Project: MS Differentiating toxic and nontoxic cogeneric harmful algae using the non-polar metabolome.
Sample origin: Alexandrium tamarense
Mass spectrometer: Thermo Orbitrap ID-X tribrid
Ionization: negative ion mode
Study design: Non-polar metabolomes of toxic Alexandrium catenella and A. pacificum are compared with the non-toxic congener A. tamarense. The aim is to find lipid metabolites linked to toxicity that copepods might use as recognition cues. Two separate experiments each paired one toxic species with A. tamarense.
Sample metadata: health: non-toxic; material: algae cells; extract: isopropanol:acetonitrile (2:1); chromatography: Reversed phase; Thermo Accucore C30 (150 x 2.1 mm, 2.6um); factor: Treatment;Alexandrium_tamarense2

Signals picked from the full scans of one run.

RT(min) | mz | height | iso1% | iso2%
4.00 | 779.677 | 2.0e5 | - | -
4.00 | 789.662 | 1.7e5 | 49 | -
4.00 | 724.484 | 1.7e5 | - | -
4.00 | 864.546 | 1.7e5 | - | -
4.00 | 662.581 | 1.5e5 | - | -
4.00 | 781.620 | 1.4e5 | - | -
4.00 | 710.602 | 1.4e5 | - | -
4.01 | 841.547 | 1.0e6 | 64 | 23
4.01 | 909.580 | 7.6e5 | 52 | 19
4.01 | 717.495 | 7.6e5 | 42 | 16
4.01 | 158.975 | 6.9e5 | - | -
4.01 | 725.481 | 6.7e5 | 43 | -
4.01 | 638.581 | 6.0e5 | 26 | -
4.01 | 1054.917 | 5.2e5 | 59 | -
4.01 | 459.409 | 4.8e5 | 30 | -
4.01 | 383.353 | 4.7e5 | 25 | -
4.01 | 712.492 | 4.5e5 | 33 | -
4.01 | 749.666 | 2.4e5 | - | -
4.01 | 791.677 | 2.3e5 | - | -
4.01 | 779.641 | 2.1e5 | 72 | -
4.01 | 715.500 | 1.8e5 | - | -
4.01 | 806.660 | 1.4e5 | - | -
4.02 | 721.635 | 4.9e5 | - | -
4.02 | 1173.714 | 4.9e5 | 102 | 23
4.02 | 553.483 | 4.3e5 | 30 | -
4.02 | 707.619 | 3.8e5 | - | -
4.02 | 501.396 | 3.7e5 | 33 | -
4.02 | 735.615 | 3.7e5 | - | -
4.02 | 535.511 | 3.4e5 | 39 | -
4.02 | 648.453 | 3.3e5 | - | -
4.02 | 655.515 | 3.1e5 | - | -
4.02 | 547.511 | 2.4e5 | 37 | -
4.02 | 705.640 | 2.4e5 | - | -
4.02 | 1105.913 | 2.2e5 | - | -
4.02 | 761.667 | 2.2e5 | 49 | -
4.02 | 679.527 | 2.0e5 | - | -
4.02 | 700.492 | 2.0e5 | - | -
4.02 | 722.602 | 1.9e5 | - | -
4.02 | 581.515 | 1.8e5 | - | -
4.02 | 708.586 | 1.6e5 | - | -
